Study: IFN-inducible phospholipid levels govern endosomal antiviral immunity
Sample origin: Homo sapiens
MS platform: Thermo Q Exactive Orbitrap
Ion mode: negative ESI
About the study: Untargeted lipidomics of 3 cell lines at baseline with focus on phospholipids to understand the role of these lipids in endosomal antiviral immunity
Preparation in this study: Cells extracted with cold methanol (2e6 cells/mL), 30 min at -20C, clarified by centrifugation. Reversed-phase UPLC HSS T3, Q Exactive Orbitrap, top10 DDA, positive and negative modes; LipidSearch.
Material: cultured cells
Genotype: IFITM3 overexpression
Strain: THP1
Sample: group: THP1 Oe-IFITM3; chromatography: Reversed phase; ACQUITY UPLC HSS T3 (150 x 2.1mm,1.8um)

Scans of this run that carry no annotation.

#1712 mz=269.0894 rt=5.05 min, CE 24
mz_array = [267.2336, 209.0676, 187.0089, 116.9719, 100.9869, 59.0125]
intensity_array = [36, 24, 22, 19, 24, 100]

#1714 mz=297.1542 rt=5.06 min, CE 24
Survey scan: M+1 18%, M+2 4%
mz_array = [297.1537, 183.0126]
intensity_array = [100, 2]

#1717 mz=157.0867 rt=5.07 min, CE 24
mz_array = [157.0869, 116.9278, 115.9197, 113.9249, 113.0960, 100.9323, 99.9244, 98.9375, 95.9678, 89.0228, 59.0124]
intensity_array = [44, 10, 100, 18, 10, 30, 6, 6, 4, 4, 19]

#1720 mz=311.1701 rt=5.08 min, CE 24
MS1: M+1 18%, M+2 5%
mz_array = [311.1695, 228.2365, 64.8959]
intensity_array = [100, 3, 3]

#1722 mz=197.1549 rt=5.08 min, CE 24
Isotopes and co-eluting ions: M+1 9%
mz_array = [197.1544, 194.9062, 153.1294, 91.0095, 61.9870, 59.0125]
intensity_array = [100, 21, 6, 5, 8, 11]

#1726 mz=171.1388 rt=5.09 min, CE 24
mz_array = [171.1385, 144.9989, 127.1122, 125.0960, 89.0233, 85.8904, 75.8922, 66.9085, 59.0126]
intensity_array = [100, 10, 30, 12, 20, 9, 8, 8, 10]

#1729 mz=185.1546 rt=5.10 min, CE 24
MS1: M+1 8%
mz_array = [185.1544, 159.0141, 141.1274, 115.9199, 79.0524, 59.0125]
intensity_array = [100, 15, 11, 12, 9, 8]

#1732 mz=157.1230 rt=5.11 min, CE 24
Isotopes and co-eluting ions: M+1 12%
mz_array = [157.1227, 139.0762, 134.0916, 115.9196, 113.9251, 113.0963, 111.0805, 100.9326, 99.9246, 99.0436, 98.9379, 59.0124, 57.9743]
intensity_array = [100, 4, 3, 64, 16, 5, 5, 23, 3, 3, 5, 14, 3]

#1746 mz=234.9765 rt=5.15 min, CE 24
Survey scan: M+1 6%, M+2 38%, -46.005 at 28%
mz_array = [207.9524, 191.9834, 59.0125]
intensity_array = [3, 7, 100]

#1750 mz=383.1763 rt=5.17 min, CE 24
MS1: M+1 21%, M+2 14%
mz_array = [328.2836, 323.1534, 266.9353, 250.0804, 96.0151, 85.0188, 72.9822, 59.0124]
intensity_array = [20, 34, 21, 24, 19, 26, 19, 100]

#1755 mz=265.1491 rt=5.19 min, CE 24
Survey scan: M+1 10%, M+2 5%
mz_array = [265.1490, 163.6495, 123.3794, 85.6396, 68.1027, 62.3533, 56.5118]
intensity_array = [100, 13, 16, 14, 15, 13, 13]

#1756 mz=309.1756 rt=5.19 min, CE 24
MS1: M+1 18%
mz_array = [309.1774, 123.9343, 101.6619, 98.0500, 74.2799, 60.1660]
intensity_array = [100, 11, 13, 12, 11, 9]

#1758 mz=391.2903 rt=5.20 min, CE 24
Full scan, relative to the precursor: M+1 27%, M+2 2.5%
mz_array = [355.2384, 192.7749, 79.9716, 59.0125, 57.0094]
intensity_array = [8, 7, 6, 100, 5]

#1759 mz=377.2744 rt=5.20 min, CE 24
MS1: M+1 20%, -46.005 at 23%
mz_array = [162.0385, 161.9898, 153.9403, 62.0324]
intensity_array = [100, 98, 99, 77]

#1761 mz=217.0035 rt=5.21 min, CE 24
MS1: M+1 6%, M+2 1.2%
mz_array = [217.0032, 215.0103, 200.2096, 174.9921, 173.8276, 98.8955, 61.9869, 59.0125]
intensity_array = [57, 11, 4, 61, 4, 4, 5, 100]

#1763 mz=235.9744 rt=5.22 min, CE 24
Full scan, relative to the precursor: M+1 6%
mz_array = [208.9501, 207.9525, 191.9840, 59.0125]
intensity_array = [2, 4, 7, 100]

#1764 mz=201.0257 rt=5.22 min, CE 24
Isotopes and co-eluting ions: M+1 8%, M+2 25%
mz_array = [201.0247, 199.1700, 199.1339, 158.8917, 157.0350, 116.9276, 65.0201, 59.0125]
intensity_array = [24, 41, 13, 5, 13, 17, 5, 100]

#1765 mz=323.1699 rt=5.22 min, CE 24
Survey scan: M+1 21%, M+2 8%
mz_array = [323.1707, 321.0270, 312.9504, 199.0673, 61.9870, 52.9566]
intensity_array = [100, 20, 21, 21, 26, 16]

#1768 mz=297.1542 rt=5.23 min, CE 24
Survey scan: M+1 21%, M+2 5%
mz_array = [297.1537, 295.2280, 273.0298, 197.0581, 134.1504, 85.8970, 74.9329, 55.0286]
intensity_array = [100, 3, 1, 1, 1, 1, 1, 1]

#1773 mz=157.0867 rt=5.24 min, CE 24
mz_array = [157.0863, 116.9280, 115.9197, 114.9329, 113.9252, 113.0963, 111.0810, 100.9324, 99.9245, 98.9380, 89.0230, 86.9542, 59.0124, 57.9743, 53.9568]
intensity_array = [29, 6, 100, 4, 20, 10, 5, 24, 7, 5, 4, 4, 14, 7, 3]

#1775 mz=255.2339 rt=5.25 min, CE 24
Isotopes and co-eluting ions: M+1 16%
mz_array = [255.2334, 253.2174]
intensity_array = [100, 1]

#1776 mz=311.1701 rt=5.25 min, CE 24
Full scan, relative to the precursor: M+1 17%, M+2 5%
mz_array = [311.1696, 309.1749, 163.0879, 139.0119, 127.8909, 126.8765, 65.0052]
intensity_array = [100, 4, 1, 1, 1, 1, 1]

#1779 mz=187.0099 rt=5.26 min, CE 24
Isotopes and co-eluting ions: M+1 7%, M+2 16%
mz_array = [187.0103, 185.1546, 185.1184, 160.0156, 159.0146, 143.0184, 125.0968, 59.0124, 55.9360]
intensity_array = [17, 51, 17, 11, 100, 7, 8, 34, 7]

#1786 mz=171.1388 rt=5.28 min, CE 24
mz_array = [171.1385, 153.0920, 147.0287, 127.1119, 127.0756, 89.0234, 83.0236, 59.0125, 51.0225]
intensity_array = [100, 7, 8, 24, 13, 17, 9, 12, 5]

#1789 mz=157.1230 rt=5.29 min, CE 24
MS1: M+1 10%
mz_array = [157.1227, 155.1072, 116.9274, 115.9197, 113.9255, 113.0959, 111.0804, 100.9323, 99.9246, 98.9382, 59.0126, 57.9743]
intensity_array = [100, 4, 5, 88, 19, 12, 5, 22, 7, 4, 18, 5]

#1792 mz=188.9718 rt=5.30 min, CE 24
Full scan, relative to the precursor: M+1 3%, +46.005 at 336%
mz_array = [188.9714, 187.0105, 161.0118, 160.9762, 160.0155, 159.0145, 143.0192, 118.9655, 59.0124]
intensity_array = [31, 16, 22, 100, 13, 72, 17, 16, 46]

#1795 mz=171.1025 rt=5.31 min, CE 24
mz_array = [171.1022, 169.0865, 154.9197, 127.1117, 89.0231, 83.0237, 61.9870, 58.9842]
intensity_array = [100, 8, 9, 30, 15, 8, 7, 7]

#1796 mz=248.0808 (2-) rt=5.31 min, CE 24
mz_array = [347.1841, 332.1122, 320.9394, 318.6986, 278.2489, 248.0800, 184.2247, 124.7697, 80.6993, 77.8523, 66.1671, 63.2755, 59.0126, 54.2495, 52.3073]
intensity_array = [25, 22, 19, 20, 19, 100, 20, 23, 17, 19, 18, 17, 17, 16, 16]

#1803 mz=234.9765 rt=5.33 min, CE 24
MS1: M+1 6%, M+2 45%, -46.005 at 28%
mz_array = [234.9765, 233.1545, 207.9526, 191.9835, 59.0125]
intensity_array = [3, 2, 6, 10, 100]

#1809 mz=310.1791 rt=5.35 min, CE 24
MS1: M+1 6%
mz_array = [310.1786, 193.0008, 183.0125, 96.9588, 92.0745, 83.8973]
intensity_array = [100, 5, 15, 26, 5, 4]

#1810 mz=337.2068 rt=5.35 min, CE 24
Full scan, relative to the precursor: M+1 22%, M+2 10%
mz_array = [337.2069, 243.6906, 235.5914, 113.4026, 92.0384]
intensity_array = [100, 14, 11, 12, 12]

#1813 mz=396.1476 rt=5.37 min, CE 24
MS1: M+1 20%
mz_array = [345.0932, 332.0961, 312.1712, 311.1693, 309.1764, 61.9870, 52.9544]
intensity_array = [18, 18, 31, 100, 28, 30, 13]

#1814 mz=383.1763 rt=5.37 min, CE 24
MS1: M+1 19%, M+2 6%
mz_array = [317.4225, 132.8036, 108.3842, 99.6545, 94.5145, 90.6240, 87.4318, 85.3830, 83.1312, 78.7961, 59.0126, 56.9453, 52.8649]
intensity_array = [24, 21, 16, 18, 19, 18, 19, 19, 20, 21, 100, 14, 14]

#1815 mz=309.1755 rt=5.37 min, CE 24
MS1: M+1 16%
mz_array = [309.1752, 147.9745, 122.9742, 96.9589, 91.9828]
intensity_array = [100, 1, 1, 5, 1]

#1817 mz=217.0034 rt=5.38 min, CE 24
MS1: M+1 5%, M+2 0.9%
mz_array = [217.0028, 199.8516, 174.9921, 161.0069, 158.9914, 92.0759, 63.8896, 59.0125]
intensity_array = [44, 7, 50, 4, 4, 5, 3, 100]

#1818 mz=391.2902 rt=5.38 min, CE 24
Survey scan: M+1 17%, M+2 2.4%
mz_array = [380.9972, 178.2216, 140.1255, 69.0929, 59.0125]
intensity_array = [5, 5, 5, 5, 100]

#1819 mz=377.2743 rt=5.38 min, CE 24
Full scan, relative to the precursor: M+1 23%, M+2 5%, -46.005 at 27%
mz_array = [331.0551, 217.9552, 77.0482, 71.0062, 65.0524]
intensity_array = [95, 100, 90, 88, 69]

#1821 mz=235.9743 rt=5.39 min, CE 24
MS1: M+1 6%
mz_array = [235.9743, 208.9501, 207.9524, 191.9835, 60.0158, 59.0125]
intensity_array = [2, 2, 3, 8, 4, 100]

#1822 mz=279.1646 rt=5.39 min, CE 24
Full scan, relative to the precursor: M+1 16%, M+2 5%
mz_array = [279.1637, 101.9353, 96.9588, 56.9590]
intensity_array = [100, 6, 14, 5]

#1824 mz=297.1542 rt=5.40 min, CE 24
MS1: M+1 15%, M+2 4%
mz_array = [297.1537, 295.2278, 169.1240]
intensity_array = [100, 2, 2]
